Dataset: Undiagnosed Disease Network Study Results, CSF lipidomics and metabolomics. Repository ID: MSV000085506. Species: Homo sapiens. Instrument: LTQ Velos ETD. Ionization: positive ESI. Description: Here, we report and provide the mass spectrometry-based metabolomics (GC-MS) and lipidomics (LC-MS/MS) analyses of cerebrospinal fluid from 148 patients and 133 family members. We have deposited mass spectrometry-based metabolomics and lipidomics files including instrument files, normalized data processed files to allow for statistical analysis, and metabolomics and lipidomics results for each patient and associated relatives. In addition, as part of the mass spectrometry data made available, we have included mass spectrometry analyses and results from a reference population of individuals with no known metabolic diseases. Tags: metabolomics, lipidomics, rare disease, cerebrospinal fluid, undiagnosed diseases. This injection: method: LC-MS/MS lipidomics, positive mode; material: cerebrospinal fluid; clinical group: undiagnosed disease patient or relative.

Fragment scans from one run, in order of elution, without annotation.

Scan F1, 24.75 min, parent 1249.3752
**>50%** 1201.2739
**10-50%** 1200.6324
**<10%** 757.2625,903.3358,904.3986,905.2972,977.2470,978.3348,979.2678,1189.9570,1199.0880,1199.8502,1232.0277,1232.9639

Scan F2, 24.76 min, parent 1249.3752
**>50%** 1200.1000
**<10%** 830.2835,904.3127,977.3334,978.2737,1164.2721,1186.0961,1198.5951,1230.8889,1231.9281

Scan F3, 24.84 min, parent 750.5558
**>50%** 665.0336,690.5333,715.4929,732.6002,733.6904
**10-50%** 359.3614,618.4943,619.4719,620.3370,647.5519,663.3622,669.3834,674.6911,687.2942,689.6428,691.5447,692.3163,706.5420,714.0496,731.7238,736.0815,741.6437

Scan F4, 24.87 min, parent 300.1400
**>50%** 222.8833,245.0719,282.1396
**10-50%** 84.9840,113.0383,138.0758,139.1155,149.1015,170.0676,171.1006,184.1039,185.0137,200.1935,212.0947,226.1723,238.0718,240.0264,241.1679,257.1044,264.2080,268.1884,283.1757

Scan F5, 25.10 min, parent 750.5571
**>50%** 750.5499
**10-50%** 364.2306,365.1768,366.2654,386.2654,387.1766,663.4153,690.4331,715.4598,731.7672,732.5455,733.5836
**<10%** 385.2341,609.4985,665.2875,672.5555,687.4379,689.5593,692.5511,702.4989,714.3683,719.5851

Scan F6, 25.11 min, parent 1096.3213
**>50%** 1078.8649,1079.8993
**10-50%** 1008.9072,1009.8855,1012.3834,1022.9955,1034.8472,1036.1223,1036.9186,1037.9045,1038.8259,1050.7723,1061.7142,1067.9542
**<10%** 797.6078,925.7288,949.5679,954.8981,961.2426,975.8766,983.8220,1080.7943

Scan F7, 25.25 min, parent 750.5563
**>50%** 390.2346,750.5654
**10-50%** 361.2076,364.2519,387.3359,715.6491,732.4964,733.4777
**<10%** 538.4478,609.4696,618.5147,620.5975,663.4196,665.2466,687.3502,690.4831,691.4820,692.3702,714.7565,731.5859,741.4229,742.2164

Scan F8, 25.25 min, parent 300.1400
**>50%** 300.1441
**10-50%** 299.3496
**<10%** 300.0438,300.0915,300.2159,300.3554

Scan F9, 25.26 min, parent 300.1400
**>50%** 282.1308,283.1519
**10-50%** 69.0656,151.9597,218.2211,224.9839,238.2399,239.8542,241.0550,242.3001,245.0240
**<10%** 98.0427,114.0849,156.0197,171.0917,180.1288,194.1686,203.0979,214.2173,228.0396,258.0298,272.1173

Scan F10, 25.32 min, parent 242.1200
**>50%** 182.1065,224.0054
**10-50%** 98.0314,169.1466,183.1757,184.0646,196.1996,200.0759,214.2113,225.0380
**<10%** 81.0700,85.0869,111.1438,125.9558,140.0798,142.1227,144.0877,164.1792,197.1319,198.0614,199.1113,212.2229

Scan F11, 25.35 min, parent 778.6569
**>50%** 743.5126
**10-50%** 761.4825
**<10%** 731.4346,742.0956,759.9510,760.6093,762.3014,764.1275

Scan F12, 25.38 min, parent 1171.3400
**>50%** 1152.8495,1153.8706
**10-50%** 336.1412,770.8061,827.7844,854.3859,872.8947,898.8184,906.8872,938.9896,940.8559,984.7485,996.4803,1053.0748,1073.7273,1083.8923,1085.7159,1088.5579,1110.8848,1112.7252,1132.8143,1154.9895
